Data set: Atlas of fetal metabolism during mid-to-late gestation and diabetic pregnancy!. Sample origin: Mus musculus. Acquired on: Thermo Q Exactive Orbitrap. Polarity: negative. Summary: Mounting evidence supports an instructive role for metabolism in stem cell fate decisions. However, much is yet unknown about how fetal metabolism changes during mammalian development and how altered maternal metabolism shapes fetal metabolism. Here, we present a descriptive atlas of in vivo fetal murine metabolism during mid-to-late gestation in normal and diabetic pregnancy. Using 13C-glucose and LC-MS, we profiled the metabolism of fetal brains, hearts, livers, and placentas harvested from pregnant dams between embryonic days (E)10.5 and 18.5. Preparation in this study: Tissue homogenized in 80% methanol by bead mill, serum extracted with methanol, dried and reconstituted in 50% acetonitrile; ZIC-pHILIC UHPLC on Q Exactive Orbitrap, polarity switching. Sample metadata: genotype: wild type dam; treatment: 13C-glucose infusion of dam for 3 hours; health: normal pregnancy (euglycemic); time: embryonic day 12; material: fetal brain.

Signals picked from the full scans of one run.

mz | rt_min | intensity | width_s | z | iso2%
538.949 | 9.70 | 3.8e4 | 16 | - | -
309.506 | 9.70 | 3.8e4 | 16 | - | -
358.002 | 9.70 | 3.6e4 | 13 | - | -
363.019 | 9.70 | 3.4e4 | 16 | - | -
360.009 | 9.70 | 3.3e4 | 13 | - | -
565.915 | 9.70 | 2.5e4 | 28 | - | -
89.041 | 9.70 | 1.9e4 | 168 | - | -
663.892 | 9.70 | 1.4e4 | 16 | - | -
393.007 | 9.76 | 6.7e4 | 19 | - | -
310.988 | 9.76 | 5.6e4 | 41 | - | -
647.915 | 9.76 | 5.1e4 | 32 | - | -
349.053 | 9.76 | 4.8e4 | 22 | - | -
339.036 | 9.76 | 2.7e4 | 26 | - | -
239.003 | 9.76 | 2.5e4 | 25 | - | -
122.031 | 9.76 | 1.8e4 | 448 | - | -
500.082 | 9.81 | 1.6e5 | 13 | - | -
274.140 | 9.81 | 8.7e4 | 19 | - | -
388.965 | 9.81 | 7.0e4 | 29 | - | -
262.962 | 9.81 | 4.5e4 | 19 | - | -
396.016 | 9.81 | 4.1e4 | 13 | - | -
302.146 | 9.81 | 3.8e4 | 16 | - | -
182.996 | 9.81 | 2.7e4 | 48 | - | -
407.052 | 9.81 | 2.6e4 | 13 | - | -
135.050 | 9.81 | 2.3e4 | 31 | - | -
235.045 | 9.81 | 2.0e4 | 13 | - | -
215.055 | 9.81 | 1.6e4 | 33 | - | -
139.006 | 9.81 | 1.4e4 | 46 | - | -
127.014 | 9.81 | 1.4e4 | 493 | - | -
489.075 | 9.86 | 1.7e5 | 16 | 1 | -
115.002 | 9.86 | 1.4e5 | 49 | - | -
511.104 | 9.86 | 1.2e5 | 13 | - | -
461.026 | 9.86 | 1.1e5 | 16 | - | -
492.085 | 9.86 | 1.0e5 | 16 | - | -
183.030 | 9.86 | 9.9e4 | 16 | - | -
130.031 | 9.86 | 8.6e4 | 16 | - | -
443.015 | 9.86 | 7.5e4 | 16 | - | -
118.997 | 9.86 | 7.2e4 | 36 | - | -
149.008 | 9.86 | 4.2e4 | 29 | - | -
303.224 | 9.86 | 3.1e4 | 13 | - | -
297.011 | 9.86 | 3.1e4 | 93 | - | -
289.994 | 9.86 | 2.6e4 | 16 | - | -
263.041 | 9.86 | 2.4e4 | 29 | - | -
282.962 | 9.86 | 1.8e4 | 16 | - | -
571.919 | 9.86 | 1.6e4 | 16 | - | -
187.995 | 9.92 | 2.0e5 | 22 | - | -
607.173 | 9.92 | 1.3e5 | 13 | 1 | -
325.064 | 9.92 | 1.1e5 | 13 | - | -
252.924 | 9.92 | 4.4e4 | 19 | - | -
423.041 | 9.92 | 4.1e4 | 13 | - | -
154.974 | 9.92 | 3.9e4 | 13 | - | -
495.109 | 9.92 | 3.2e4 | 13 | - | -
288.083 | 9.92 | 3.1e4 | 16 | - | -
196.928 | 9.92 | 2.3e4 | 13 | - | -
136.948 | 9.92 | 2.3e4 | 22 | - | -
326.980 | 9.92 | 2.2e4 | 16 | - | -
224.915 | 9.92 | 1.8e4 | 13 | - | -
160.948 | 9.92 | 1.6e4 | 19 | - | -
140.977 | 9.92 | 1.5e4 | 13 | - | -
190.035 | 9.97 | 2.3e5 | 16 | - | -
338.066 | 9.97 | 1.6e5 | 16 | - | -
168.980 | 9.97 | 7.5e4 | 19 | - | -
195.007 | 9.97 | 3.5e4 | 13 | - | -
182.009 | 9.97 | 2.4e4 | 16 | - | -
182.973 | 10.02 | 6.7e4 | 26 | - | -
753.082 | 10.02 | 3.6e4 | 26 | - | -
580.540 | 10.02 | 2.5e4 | 16 | - | -
829.076 | 10.02 | 1.9e4 | 20 | - | -
258.038 | 10.02 | 1.5e4 | 13 | - | -
331.071 | 10.02 | 1.5e4 | 19 | - | -
236.023 | 10.08 | 2.2e5 | 16 | - | -
289.067 | 10.08 | 1.8e5 | 16 | - | -
313.003 | 10.08 | 1.3e5 | 39 | - | -
731.101 | 10.08 | 1.2e5 | 30 | 1 | 14
182.955 | 10.08 | 9.2e4 | 79 | - | -
569.550 | 10.08 | 8.9e4 | 20 | 2 | -
655.108 | 10.08 | 8.9e4 | 26 | 1 | -
611.307 | 10.08 | 6.0e4 | 20 | - | -
380.014 | 10.08 | 5.3e4 | 23 | - | -
570.550 | 10.08 | 4.8e4 | 16 | - | -
203.043 | 10.08 | 4.4e4 | 16 | - | -
271.057 | 10.08 | 3.9e4 | 13 | - | -
334.025 | 10.08 | 3.4e4 | 13 | - | -
184.951 | 10.08 | 2.9e4 | 102 | - | -
184.892 | 10.08 | 2.8e4 | 36 | - | -
641.107 | 10.08 | 2.6e4 | 13 | - | -
140.070 | 10.08 | 2.6e4 | 71 | - | -
305.126 | 10.08 | 2.3e4 | 13 | - | -
640.103 | 10.08 | 1.9e4 | 13 | - | -
671.077 | 10.08 | 1.8e4 | 20 | - | -
747.070 | 10.08 | 1.6e4 | 20 | - | -
226.953 | 10.08 | 1.5e4 | 36 | - | -
306.066 | 10.13 | 2.2e5 | 20 | 2 | -
667.063 | 10.13 | 2.1e5 | 16 | 1 | 55
182.896 | 10.13 | 8.8e4 | 16 | - | -
917.218 | 10.13 | 8.5e4 | 13 | 2 | -
200.985 | 10.13 | 7.4e4 | 26 | - | -
649.097 | 10.13 | 7.3e4 | 20 | 1 | 31
322.068 | 10.13 | 6.5e4 | 20 | - | -
333.028 | 10.13 | 5.9e4 | 16 | - | -
610.735 | 10.13 | 5.5e4 | 20 | - | -
